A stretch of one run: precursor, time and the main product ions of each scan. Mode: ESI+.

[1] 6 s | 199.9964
data = {138.962: 117, 148.978: 63, 150.955: 94, 150.975: 69, 152.953: 79, 156.973: 184, 158.970: 397, 168.962: 63, 170.964: 139, 174.974: 542, 175.985: 55, 176.938: 58, 176.980: 999, 178.976: 57, 192.984: 109, 194.990: 278}

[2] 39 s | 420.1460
data = {110.071: 45, 129.102: 48, 138.058: 51, 176.065: 46, 186.076: 87, 201.086: 42, 227.095: 57, 258.094: 380, 259.101: 44, 265.983: 70, 280.000: 92, 298.008: 51, 418.238: 43, 420.147: 999}

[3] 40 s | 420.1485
data = {112.053: 42, 138.054: 38, 144.067: 58, 152.060: 45, 168.958: 37, 217.121: 36, 258.095: 255, 279.998: 122, 298.010: 38, 420.146: 999}

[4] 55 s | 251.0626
data = {80.052: 27, 84.046: 53, 84.082: 45, 136.062: 999, 137.062: 67, 162.076: 67, 192.051: 39, 198.931: 62, 216.941: 121, 234.950: 534}

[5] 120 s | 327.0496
data = {84.962: 46, 110.974: 58, 143.002: 52, 146.060: 40, 146.997: 48, 164.996: 283, 183.007: 461, 184.009: 45, 201.018: 705, 211.000: 64, 219.028: 999, 220.030: 43, 229.012: 95, 230.018: 51, 237.039: 43, 247.024: 47, 263.911: 40, 285.997: 69}

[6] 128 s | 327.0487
data = {84.961: 74, 143.004: 27, 164.997: 201, 183.007: 345, 184.013: 34, 201.018: 552, 202.021: 28, 210.998: 46, 219.027: 999, 220.033: 36, 229.010: 57, 237.033: 29, 247.022: 51, 255.029: 53, 269.045: 30, 285.995: 34, 299.900: 28}

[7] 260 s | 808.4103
data = {86.098: 91, 120.080: 102, 187.108: 81, 201.123: 217, 219.135: 80, 229.118: 255, 261.157: 130, 344.145: 999, 345.147: 160, 362.167: 81, 415.220: 180, 443.213: 437, 444.214: 120, 562.281: 86, 590.281: 309, 591.286: 104, 703.365: 159, 704.372: 82}

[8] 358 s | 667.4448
data = {231.088: 22, 335.190: 69, 353.200: 999, 354.203: 201, 355.206: 26, 371.210: 771, 372.213: 155}

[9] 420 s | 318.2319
data = {81.070: 806, 83.088: 605, 93.070: 999, 95.087: 916, 105.070: 456, 107.087: 570, 109.101: 482, 110.976: 850, 119.086: 451, 121.100: 670, 123.115: 381, 147.120: 500, 157.015: 438, 159.116: 355, 161.131: 815, 183.071: 377, 233.138: 368, 309.174: 609}

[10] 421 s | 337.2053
data = {69.074: 10, 95.087: 18, 110.975: 13, 135.120: 14, 146.998: 15, 165.008: 11, 222.072: 12, 233.137: 10, 240.104: 11, 257.111: 14, 259.124: 14, 319.091: 10, 319.193: 292, 320.201: 70, 321.192: 10, 323.182: 10, 335.189: 26, 337.205: 999}

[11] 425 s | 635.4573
data = {337.204: 764, 338.208: 128, 351.184: 22, 352.188: 50, 355.215: 999, 356.218: 211, 357.214: 26, 370.197: 23, 373.222: 31, 635.454: 59}

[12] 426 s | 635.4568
data = {337.204: 869, 338.207: 178, 339.196: 38, 352.189: 35, 355.214: 999, 356.219: 208, 357.216: 44, 370.197: 22, 373.228: 43, 635.459: 63}

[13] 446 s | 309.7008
data = {81.072: 58, 95.086: 74, 107.086: 62, 116.003: 66, 119.086: 76, 141.021: 56, 145.100: 67, 159.118: 60, 161.134: 58, 173.131: 53, 206.133: 72, 213.142: 162, 219.138: 162, 226.148: 81, 230.150: 198, 239.155: 999, 248.161: 269, 257.166: 72}

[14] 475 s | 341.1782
data = {128.988: 33, 137.028: 39, 191.041: 31, 201.039: 34, 207.064: 37, 211.062: 35, 241.071: 45, 339.159: 35, 341.178: 999}

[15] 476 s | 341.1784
data = {211.064: 80, 223.062: 52, 241.079: 78, 251.095: 71, 317.181: 61, 335.190: 69, 341.179: 999}

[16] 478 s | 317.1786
data = {97.968: 40, 105.001: 38, 110.976: 90, 128.986: 56, 146.996: 56, 165.010: 57, 189.042: 30, 208.058: 40, 245.109: 71, 317.178: 999}

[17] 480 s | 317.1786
data = {115.977: 58, 128.987: 46, 203.059: 58, 297.134: 82, 317.179: 999}

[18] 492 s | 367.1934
data = {97.968: 94, 109.102: 44, 115.979: 56, 123.012: 105, 205.040: 47, 227.060: 73, 228.069: 45, 255.088: 49, 267.090: 98, 299.190: 53, 317.198: 80, 367.194: 999}

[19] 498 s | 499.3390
data = {177.108: 32, 218.118: 27, 242.120: 38, 372.216: 278, 373.217: 57, 481.331: 25, 484.310: 60, 485.315: 27, 497.327: 69, 499.340: 999}

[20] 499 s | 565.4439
data = {293.208: 133, 294.210: 23, 295.224: 114, 296.228: 20, 563.262: 5, 565.444: 999}

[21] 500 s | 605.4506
data = {325.211: 999, 326.215: 220, 327.219: 25, 591.259: 27, 603.407: 21}

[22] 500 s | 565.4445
data = {293.208: 138, 294.212: 28, 295.224: 110, 296.228: 26, 562.491: 9, 563.259: 7, 563.428: 19, 565.445: 999}

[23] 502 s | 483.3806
data = {187.036: 47, 337.203: 45, 448.230: 47, 453.369: 191, 454.368: 34, 480.255: 65, 481.264: 43, 481.323: 110, 481.365: 281, 483.382: 999}

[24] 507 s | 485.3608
data = {483.377: 155, 485.361: 999}

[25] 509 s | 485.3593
data = {483.378: 174, 485.360: 999}

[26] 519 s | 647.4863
data = {309.279: 43, 333.238: 87, 334.240: 71, 337.235: 999, 338.235: 205, 339.238: 42, 647.482: 330}

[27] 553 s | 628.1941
data = {73.049: 130, 167.056: 85, 223.063: 745, 224.063: 137, 225.043: 254, 281.053: 173, 285.009: 398, 286.012: 77, 297.084: 91, 299.061: 581, 300.061: 132, 355.070: 999, 356.071: 373, 357.069: 201, 359.031: 262, 371.101: 248, 372.100: 114, 429.088: 112}

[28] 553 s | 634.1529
data = {149.045: 54, 223.063: 238, 224.064: 93, 225.062: 169, 285.006: 94, 287.013: 58, 299.077: 57, 300.065: 71, 301.062: 147, 355.067: 66, 356.069: 118, 357.066: 325, 358.070: 230, 359.064: 161, 360.025: 54, 361.031: 97, 373.104: 88, 634.152: 999}

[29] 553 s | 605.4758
data = {307.225: 174, 308.225: 31, 321.242: 178, 603.406: 91, 605.477: 999}

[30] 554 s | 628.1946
data = {73.050: 111, 223.063: 683, 224.061: 128, 225.043: 297, 281.048: 147, 285.009: 469, 286.011: 114, 297.080: 90, 299.060: 523, 300.062: 164, 355.069: 999, 356.069: 385, 357.067: 214, 359.030: 311, 360.032: 128, 371.101: 180, 372.103: 93, 429.085: 101}

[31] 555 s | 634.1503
data = {223.060: 266, 224.064: 108, 225.053: 109, 226.957: 92, 286.012: 95, 287.005: 112, 288.007: 112, 299.062: 138, 301.057: 234, 302.061: 92, 355.066: 138, 356.074: 180, 357.067: 269, 358.067: 314, 359.063: 174, 362.022: 103, 376.073: 105, 634.154: 999}

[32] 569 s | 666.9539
data = {87.045: 999, 646.938: 547}

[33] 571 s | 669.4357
data = {87.046: 180, 145.085: 40, 203.133: 42, 646.422: 38, 669.430: 999}

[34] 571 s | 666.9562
data = {87.045: 999, 200.121: 289, 203.125: 277, 646.420: 412, 663.465: 253}

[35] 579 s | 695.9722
data = {87.045: 999, 233.179: 205, 563.364: 219, 675.454: 335, 693.456: 216}

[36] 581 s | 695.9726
data = {87.045: 999, 226.953: 329, 582.718: 247, 675.451: 464, 675.950: 225, 692.438: 220}

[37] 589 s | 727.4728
data = {81.033: 31, 87.045: 202, 117.093: 34, 200.121: 48, 203.128: 40, 704.462: 38, 724.810: 50, 725.168: 82, 725.494: 86, 725.827: 72, 727.474: 999}

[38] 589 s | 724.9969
data = {87.045: 999, 117.092: 113, 203.126: 246, 341.189: 98, 704.460: 119, 705.473: 101, 724.992: 128}

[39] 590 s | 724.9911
data = {87.045: 999, 117.092: 120, 203.130: 320, 261.168: 222, 341.197: 127, 704.479: 333}

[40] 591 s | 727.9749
data = {87.045: 188, 261.168: 41, 417.250: 42, 704.969: 36, 705.477: 44, 724.821: 58, 725.144: 124, 725.491: 80, 725.829: 101, 726.161: 78, 727.975: 999}

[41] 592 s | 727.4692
data = {87.045: 226, 203.126: 63, 704.471: 35, 704.964: 38, 707.458: 34, 724.819: 96, 725.149: 97, 725.493: 115, 725.832: 102, 727.472: 999}

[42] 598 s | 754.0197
data = {87.045: 999, 145.090: 196, 175.132: 245, 200.121: 200, 203.129: 208, 233.169: 156, 261.172: 150, 734.487: 150}

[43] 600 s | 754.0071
data = {87.046: 999, 117.090: 116, 203.130: 313, 475.288: 105, 515.324: 105}

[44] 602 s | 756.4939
data = {87.045: 199, 184.887: 30, 200.120: 59, 203.126: 39, 261.166: 38, 475.290: 32, 707.457: 41, 733.479: 30, 734.002: 30, 756.493: 999}

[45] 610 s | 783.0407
data = {81.033: 238, 87.045: 999, 117.091: 417, 175.134: 198, 200.122: 226, 203.128: 542, 261.169: 224, 763.022: 203}

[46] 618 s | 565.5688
data = {90.979: 52, 158.963: 60, 226.951: 102, 281.296: 157, 282.279: 869, 283.283: 146, 299.303: 291, 309.327: 172, 310.311: 999, 311.314: 222, 312.314: 44, 327.335: 197, 328.337: 44, 562.329: 64, 563.376: 110, 565.568: 132}

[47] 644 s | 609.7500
data = {90.977: 87, 447.293: 104, 467.307: 54, 496.321: 53, 609.750: 999}

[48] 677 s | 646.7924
data = {158.964: 616, 175.033: 446, 216.924: 317, 226.950: 393, 233.177: 383, 313.196: 449, 380.249: 480, 389.249: 564, 409.271: 588, 409.764: 372, 438.296: 543, 439.287: 348, 447.300: 508, 467.307: 317, 496.326: 533, 505.332: 616, 563.379: 310, 621.417: 999}

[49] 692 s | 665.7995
data = {87.045: 132, 90.979: 142, 158.965: 452, 175.031: 73, 215.147: 76, 226.951: 999, 294.937: 127, 313.200: 83, 362.929: 101, 380.744: 81, 389.248: 152, 447.289: 120, 467.309: 123, 505.332: 93, 563.375: 83, 621.408: 93, 652.101: 81, 663.431: 188}

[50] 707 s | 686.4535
data = {87.045: 167, 107.969: 63, 117.091: 59, 158.963: 136, 203.125: 59, 216.922: 66, 226.951: 207, 243.940: 62, 417.243: 56, 667.456: 70, 667.789: 88, 679.456: 67, 686.454: 999}

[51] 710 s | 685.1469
data = {87.045: 416, 117.091: 357, 158.965: 627, 162.999: 234, 175.035: 429, 175.135: 211, 216.916: 303, 226.951: 999, 233.176: 254, 313.200: 280, 438.291: 203, 467.813: 244, 496.335: 198, 505.327: 357, 525.848: 282, 563.376: 218, 670.787: 216, 679.457: 316}

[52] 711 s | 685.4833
data = {87.047: 691, 117.090: 351, 158.965: 427, 186.122: 442, 203.132: 290, 216.923: 409, 226.950: 999, 341.192: 286, 380.249: 568, 447.289: 550, 467.309: 380, 496.334: 297, 505.329: 337, 554.877: 355, 563.368: 304, 679.465: 337, 683.449: 308, 683.955: 308}

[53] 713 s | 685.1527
data = {117.093: 334, 158.961: 263, 175.033: 251, 175.130: 657, 226.951: 999, 243.941: 497, 380.247: 371, 409.268: 431, 438.287: 391, 447.290: 557, 467.309: 351, 467.812: 334, 496.835: 251, 505.329: 400, 563.369: 337, 622.420: 240, 671.118: 265, 679.458: 385}

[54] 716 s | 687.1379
data = {87.046: 37, 117.092: 29, 158.962: 36, 226.950: 33, 331.210: 33, 389.251: 53, 409.265: 61, 438.286: 40, 447.297: 40, 467.309: 70, 496.340: 39, 505.339: 33, 525.355: 35, 563.376: 31, 621.419: 34, 679.469: 57, 685.449: 26, 687.139: 999}

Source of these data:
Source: Mus musculus
MS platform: maXis
Preparation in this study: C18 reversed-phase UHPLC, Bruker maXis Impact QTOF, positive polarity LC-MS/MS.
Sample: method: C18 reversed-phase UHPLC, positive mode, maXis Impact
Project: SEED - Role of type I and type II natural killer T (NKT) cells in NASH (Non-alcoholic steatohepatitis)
